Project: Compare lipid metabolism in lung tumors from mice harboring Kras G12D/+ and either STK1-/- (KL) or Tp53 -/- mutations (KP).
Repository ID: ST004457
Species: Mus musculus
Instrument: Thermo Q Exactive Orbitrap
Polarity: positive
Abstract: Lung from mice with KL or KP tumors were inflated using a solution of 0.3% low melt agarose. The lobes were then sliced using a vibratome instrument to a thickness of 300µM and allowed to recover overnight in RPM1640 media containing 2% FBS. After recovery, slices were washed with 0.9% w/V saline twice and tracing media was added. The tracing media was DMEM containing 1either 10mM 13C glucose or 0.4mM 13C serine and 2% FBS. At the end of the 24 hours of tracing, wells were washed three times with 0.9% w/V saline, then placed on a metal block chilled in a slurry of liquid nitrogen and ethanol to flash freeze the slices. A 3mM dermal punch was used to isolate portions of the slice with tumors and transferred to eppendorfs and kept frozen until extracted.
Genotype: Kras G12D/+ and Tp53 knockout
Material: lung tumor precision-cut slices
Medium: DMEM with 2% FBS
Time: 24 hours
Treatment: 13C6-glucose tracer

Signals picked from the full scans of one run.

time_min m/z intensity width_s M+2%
1.06 734.569 1.2e6 3 -
1.43 615.166 7.7e5 7 5
1.44 613.159 1.7e6 5 7
1.45 315.149 2.1e6 6 -
1.45 307.083 1.3e6 8 -
1.46 348.070 2.3e6 8 -
1.46 353.087 1.5e6 8 -
1.49 345.087 1.2e6 8 2
1.49 489.114 9.0e5 8 -
1.51 262.128 1.2e6 10 -
1.51 540.205 8.2e5 5 -
1.55 356.248 6.8e6 14 -
1.55 358.255 3.2e6 14 -
1.59 273.120 1.2e6 8 -
1.60 341.060 1.0e6 28 -
1.61 258.817 1.5e6 10 -
1.61 314.779 1.3e6 8 -
1.61 370.741 8.8e5 8 -
1.61 434.690 8.5e5 8 -
1.62 256.821 2.7e6 10 -
1.62 254.824 2.0e6 9 -
1.62 268.104 1.5e6 9 -
1.62 372.738 1.5e6 9 -
1.62 374.735 1.2e6 9 -
1.62 490.652 1.2e6 8 -
1.62 492.649 7.8e5 8 -
1.63 338.050 2.2e6 27 -
1.63 432.693 1.5e6 9 -
1.63 388.712 9.1e5 11 -
1.64 430.696 1.6e6 8 -
1.64 548.611 8.2e5 8 -
1.64 488.655 1.0e6 8 -
1.64 446.670 9.1e5 11 -
1.64 506.626 7.8e5 10 -
1.65 257.181 1.2e6 15 -
1.65 271.965 7.7e5 15 -
1.66 448.667 9.4e5 11 -
1.66 302.912 7.7e5 21 -
1.68 442.874 1.5e6 17 -
1.69 277.975 2.2e6 20 -
1.70 272.794 1.1e6 13 -
1.70 444.871 1.5e6 18 -
1.70 326.957 1.3e6 23 -
1.70 386.912 1.1e6 19 -
1.70 420.826 1.0e6 13 -
1.70 262.134 1.0e6 22 -
1.70 526.874 8.8e5 14 -
1.70 606.880 8.6e5 15 -
1.71 466.919 2.7e6 19 -
1.71 410.957 1.7e6 21 -
1.72 630.925 1.3e6 18 -
1.73 384.915 1.7e6 19 -
1.73 524.877 9.3e5 17 -
1.74 654.969 1.8e6 23 -
1.74 466.025 1.5e6 29 -
1.75 408.960 5.2e6 24 -
1.75 550.919 1.1e6 20 -
1.76 305.157 2.2e6 25 -
1.76 293.948 1.3e6 20 -
1.76 299.009 1.0e6 26 -
1.76 458.848 9.1e5 19 -
1.77 468.915 1.8e6 19 -
1.77 460.845 9.3e5 17 -
1.77 342.931 7.8e5 21 -
1.77 712.928 7.7e5 19 -
1.77 490.963 5.3e6 23 32
1.77 548.922 1.6e6 20 -
1.77 548.028 1.5e6 26 -
1.77 441.980 7.7e5 22 -
1.78 574.963 9.8e5 22 -
1.78 400.889 9.0e5 21 -
1.79 277.105 4.5e6 27 8
1.79 270.002 3.4e6 36 -
1.79 572.966 3.0e6 24 -
1.79 424.934 2.4e6 21 -
1.79 679.013 2.2e6 26 -
1.79 482.892 1.5e6 19 -
1.79 254.983 1.2e6 36 -
1.79 484.890 1.1e6 19 -
1.79 736.972 1.1e6 22 -
1.79 397.171 1.1e6 16 -
1.80 260.928 7.7e6 23 38
1.80 351.001 6.8e6 36 -
1.80 284.009 1.6e6 24 -
1.80 411.089 1.3e6 18 -
1.80 523.984 9.4e5 22 -
1.80 328.035 8.0e5 24 -
1.81 276.902 2.1e6 19 -
1.81 398.126 1.8e6 18 -
1.81 508.934 9.1e5 19 -
1.82 378.230 2.4e6 19 -
1.82 301.035 1.8e6 27 -
1.82 326.056 1.5e6 27 -
1.82 588.940 1.3e6 20 -
1.82 380.237 1.0e6 21 -
1.82 410.105 7.8e5 17 -
1.83 597.011 5.1e6 29 -
1.83 321.131 1.1e6 27 -
1.83 448.143 1.0e6 19 -
1.83 564.896 1.0e6 19 -
1.84 395.116 4.0e6 19 -
1.84 301.074 2.2e6 20 -
1.84 377.106 1.6e6 18 -
1.84 516.011 1.6e6 29 -
1.84 419.153 1.1e6 20 -
1.84 540.205 4.9e6 20 -
1.84 394.132 2.5e6 18 -
1.84 434.008 1.7e6 31 -
1.84 394.204 1.3e6 22 -
1.84 414.099 7.8e5 15 -
1.85 317.993 2.7e6 25 -
1.85 378.069 1.7e6 20 -
1.85 444.098 8.7e5 20 -
1.85 426.931 8.4e5 24 -
1.85 670.943 8.2e5 19 -
1.85 598.014 8.2e5 28 -
1.85 305.084 8.1e5 23 -
1.86 362.095 6.5e6 21 -
1.86 537.195 5.5e6 20 -
1.86 365.105 3.0e6 22 -
1.86 506.937 2.3e6 21 -
1.86 553.169 1.1e6 23 -
1.86 543.215 1.0e6 19 -
1.86 397.142 1.0e6 20 -
1.86 278.899 8.9e5 18 -
1.87 448.978 5.4e6 28 -
1.87 340.072 2.2e6 28 -
1.87 381.079 7.9e5 20 -
1.88 556.179 7.9e5 24 -
1.91 530.982 3.9e6 26 -
1.91 366.975 3.7e6 30 -
1.91 302.074 1.8e6 21 -
1.91 612.985 1.7e6 24 -
1.92 464.952 1.1e6 24 -
1.93 382.949 9.2e5 26 -
1.94 310.040 8.2e5 35 -
1.96 311.089 9.2e5 37 -
1.98 300.946 2.2e6 29 -
1.98 286.970 1.2e6 29 -
1.98 285.975 1.2e6 29 -
2.03 292.960 9.7e5 27 -
2.64 344.985 8.0e5 84 -
4.02 266.173 1.1e6 21 -
4.29 336.202 8.2e5 16 -
4.35 353.232 9.2e5 8 -
4.36 375.214 3.2e6 7 2
4.36 335.222 1.9e6 7 2
4.37 317.211 2.0e6 8 2
4.37 299.201 9.2e5 7 -
4.37 391.188 8.0e5 7 8
4.38 287.244 1.3e6 128 -
4.38 289.251 9.6e5 126 -
4.39 318.191 9.2e5 12 -
4.45 331.205 7.7e5 6 -
4.75 378.212 2.2e6 6 -
4.81 282.204 3.0e6 7 -
4.82 362.217 1.8e6 13 -
4.89 452.249 1.3e6 12 -
4.97 516.209 2.8e6 9 8
4.97 343.188 8.7e5 7 -
5.01 449.149 1.8e6 5 -
5.01 466.176 1.3e6 4 -
5.05 387.180 2.1e6 5 2
5.07 378.212 8.7e6 5 2
5.07 383.168 1.2e6 5 -
5.21 263.201 2.3e6 6 -
5.21 327.008 1.7e6 21 -
5.21 303.193 1.1e6 6 -
5.22 329.005 1.7e6 22 33
5.23 313.237 1.4e6 6 -
5.38 271.227 7.6e5 21 -
5.39 285.242 8.0e5 21 -
5.47 433.331 1.6e6 5 4
5.47 702.500 9.4e5 7 8
5.59 344.280 2.7e6 4 4
5.59 319.224 9.7e5 4 -
5.59 734.526 9.4e5 6 10
5.60 690.499 1.5e6 6 8
5.62 387.193 3.0e6 5 -
5.62 381.251 2.0e6 3 6
5.62 402.343 1.5e6 4 -
5.64 279.232 3.3e6 8 -
5.64 646.473 1.8e6 5 8
5.66 376.305 2.2e6 6 3
5.66 685.583 2.2e6 4 9
5.66 289.180 9.5e5 12 -
5.67 297.242 3.2e6 8 2
5.67 311.126 2.3e6 6 -
5.67 332.279 4.7e6 7 2
5.67 270.315 2.6e6 8 -
5.67 602.447 1.9e6 6 6
5.68 337.235 2.1e6 9 -
5.70 271.274 2.5e6 8 -
5.71 558.421 2.1e6 5 6
5.74 293.209 7.3e6 6 1
5.74 253.216 5.5e6 8 2
5.74 288.253 2.7e6 8 -
5.74 388.305 2.5e6 6 -
5.74 309.182 1.0e6 6 6
5.75 514.395 2.1e6 6 5
